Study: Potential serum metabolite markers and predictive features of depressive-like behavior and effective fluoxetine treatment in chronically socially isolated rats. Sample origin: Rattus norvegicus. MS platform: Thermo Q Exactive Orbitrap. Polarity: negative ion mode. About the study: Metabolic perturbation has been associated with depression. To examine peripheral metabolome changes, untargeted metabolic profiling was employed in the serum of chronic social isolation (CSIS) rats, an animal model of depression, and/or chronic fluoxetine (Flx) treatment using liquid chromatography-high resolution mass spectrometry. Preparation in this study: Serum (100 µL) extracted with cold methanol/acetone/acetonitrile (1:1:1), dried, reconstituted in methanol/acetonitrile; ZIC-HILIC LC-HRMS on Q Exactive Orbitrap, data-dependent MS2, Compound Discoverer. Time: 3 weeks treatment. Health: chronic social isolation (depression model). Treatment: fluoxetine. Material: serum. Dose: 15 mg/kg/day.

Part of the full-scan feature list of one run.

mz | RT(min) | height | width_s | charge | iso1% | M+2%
286.1043 | 15.24 | 2.1e4 | 10 | - | - | -
197.9638 | 15.24 | 1.4e4 | 112 | - | - | -
293.0487 | 15.24 | 1.1e4 | 36 | - | - | -
171.9873 | 15.24 | 1.1e4 | 50 | - | - | -
77.0156 | 15.24 | 1.0e4 | 46 | - | - | -
121.0723 | 15.24 | 8.9e3 | 76 | - | - | -
75.0090 | 15.30 | 4.1e5 | 23 | - | - | -
239.0169 | 15.30 | 3.1e5 | 17 | 1 | 6 | 10
86.0002 | 15.30 | 1.7e5 | 59 | - | - | -
221.0606 | 15.30 | 1.1e5 | 13 | - | - | -
214.1315 | 15.30 | 7.8e4 | 13 | - | - | -
89.0476 | 15.30 | 7.5e4 | 60 | - | - | -
249.0267 | 15.30 | 2.0e4 | 13 | - | - | -
213.9112 | 15.30 | 1.4e4 | 89 | - | - | -
247.0309 | 15.35 | 1.8e5 | 17 | - | - | -
243.0237 | 15.35 | 1.3e5 | 17 | - | - | -
283.1047 | 15.35 | 8.7e4 | 13 | - | - | -
260.9983 | 15.35 | 3.4e4 | 13 | - | - | -
254.1122 | 15.35 | 3.0e4 | 13 | - | - | -
269.0128 | 15.35 | 2.4e4 | 13 | - | - | -
265.0053 | 15.35 | 1.7e4 | 13 | - | - | -
112.0054 | 15.35 | 1.1e4 | 155 | - | - | -
202.0421 | 15.35 | 8.5e3 | 36 | - | - | -
174.0028 | 15.41 | 3.5e5 | 106 | 1 | 4 | 2
187.1208 | 15.41 | 1.4e5 | 13 | - | - | -
122.0736 | 15.41 | 2.1e4 | 23 | - | - | -
131.0838 | 15.41 | 1.9e4 | 16 | - | - | -
166.0631 | 15.41 | 1.7e4 | 23 | - | - | -
258.1820 | 15.41 | 1.2e4 | 13 | - | - | -
114.9912 | 15.41 | 1.1e4 | 33 | - | - | -
127.0047 | 15.41 | 9.5e3 | 70 | - | - | -
199.0232 | 15.41 | 9.2e3 | 30 | - | - | -
146.9671 | 15.46 | 3.4e5 | 50 | - | - | -
257.1257 | 15.46 | 7.8e4 | 10 | - | - | -
89.0158 | 15.46 | 5.4e4 | 63 | - | - | -
211.9140 | 15.46 | 1.8e4 | 112 | - | - | -
122.0342 | 15.46 | 8.5e3 | 112 | - | - | -
213.1000 | 15.52 | 3.6e4 | 13 | - | - | -
286.1885 | 15.52 | 1.9e4 | 13 | - | - | -
359.0442 | 15.52 | 1.1e4 | 30 | - | - | -
